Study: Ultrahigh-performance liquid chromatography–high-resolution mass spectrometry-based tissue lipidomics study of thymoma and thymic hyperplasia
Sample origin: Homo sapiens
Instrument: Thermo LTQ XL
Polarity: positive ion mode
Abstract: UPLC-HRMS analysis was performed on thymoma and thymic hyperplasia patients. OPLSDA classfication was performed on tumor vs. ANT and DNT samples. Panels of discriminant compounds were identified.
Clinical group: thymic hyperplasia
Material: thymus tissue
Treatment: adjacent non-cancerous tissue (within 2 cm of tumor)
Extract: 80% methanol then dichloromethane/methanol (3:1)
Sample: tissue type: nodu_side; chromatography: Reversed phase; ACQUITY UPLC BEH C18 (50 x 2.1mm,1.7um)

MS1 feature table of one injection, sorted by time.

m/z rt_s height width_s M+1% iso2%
302.246 61 1.6e4 6 - -
258.222 61 8.0e3 7 - -
380.352 61 7.2e3 7 - -
530.403 61 6.6e3 5 - -
672.525 61 5.3e3 6 - -
442.346 61 4.9e3 6 - -
664.114 61 4.1e3 6 - -
964.637 61 4.0e3 5 73 -
348.238 61 2.9e3 6 - -
270.281 62 2.1e4 7 22 -
676.565 62 2.0e4 7 41 -
408.292 62 1.3e4 7 21 -
314.342 62 1.2e4 8 - -
898.599 62 8.2e3 7 83 -
584.472 62 6.6e3 9 - -
582.206 62 5.4e3 7 - -
726.581 62 5.2e3 4 - -
376.318 62 3.7e3 10 - -
378.357 62 3.1e3 9 - -
515.362 62 3.0e3 6 - -
193.974 62 3.0e3 16 - -
294.279 62 3.0e3 10 - -
399.394 63 3.0e4 6 - -
325.322 63 2.4e4 9 - -
125.107 63 1.8e4 21 - -
382.331 63 1.6e4 31 - -
540.445 63 1.2e4 7 - -
628.498 63 9.4e3 8 - -
139.123 63 9.3e3 13 - -
549.571 63 9.1e3 4 - -
942.627 63 7.5e3 5 73 -
493.348 63 7.1e3 4 - -
429.368 63 5.5e3 20 - -
306.300 63 4.0e3 11 - -
880.609 63 3.4e3 5 - -
920.626 63 3.2e3 8 - -
130.159 64 2.4e4 23 - -
653.655 64 1.9e4 7 59 -
340.394 64 1.7e4 7 20 -
270.308 64 1.0e4 4 - -
452.393 64 9.9e3 12 - -
876.586 64 9.4e3 8 103 -
920.612 64 7.5e3 8 96 -
117.138 64 5.1e3 9 - -
273.254 64 4.9e3 24 - -
270.326 64 4.5e3 8 - -
645.464 64 3.9e3 6 - -
158.118 64 3.0e3 11 - -
535.519 66 2.1e4 3 - -
496.420 66 1.3e4 8 20 -
854.575 66 1.2e4 8 76 -
921.619 66 7.2e3 9 - -
427.388 66 7.0e3 8 - -
269.227 66 6.5e3 6 - -
356.316 66 6.1e3 33 - -
411.394 66 4.4e3 6 - -
792.559 66 4.4e3 12 - -
200.154 66 3.9e3 13 - -
634.766 66 3.8e3 6 - -
660.591 66 3.8e3 4 - -
833.078 66 3.8e3 4 - -
836.584 66 3.1e3 10 - -
511.518 67 1.4e4 4 - -
702.580 67 8.9e3 6 - -
811.050 67 4.3e3 12 83 -
142.026 67 3.4e3 16 - -
372.347 67 3.3e3 10 - -
111.091 68 4.3e4 27 - -
561.535 68 3.5e4 5 32 -
356.389 68 2.6e4 6 19 -
328.321 68 1.4e4 8 - -
832.560 68 1.4e4 6 55 -
568.426 68 1.3e4 8 42 -
810.548 68 1.2e4 5 30 -
227.212 68 1.0e4 9 - -
811.061 68 7.8e3 5 - -
655.632 68 7.3e3 4 - -
273.291 68 6.6e3 8 - -
789.035 68 6.1e3 13 - -
488.393 68 5.9e3 17 - -
338.330 68 4.6e3 12 - -
434.323 68 4.1e3 25 - -
432.289 68 3.9e3 8 - -
551.587 69 2.0e4 5 29 -
408.368 69 1.3e4 8 - -
173.133 69 1.2e4 10 - -
338.378 69 4.3e3 16 - -
626.549 69 4.2e3 8 - -
652.566 70 4.1e4 7 34 -
354.409 70 1.1e4 8 28 -
258.280 70 6.5e3 8 - -
410.311 70 5.2e3 9 - -
270.310 70 5.1e3 4 - -
912.798 70 4.5e3 7 - -
410.246 70 3.9e3 14 - -
935.737 70 2.9e3 5 - -
352.394 71 1.8e4 7 25 -
105.042 71 1.6e4 9 - -
524.370 71 1.5e4 9 27 -
398.435 71 1.4e4 7 30 -
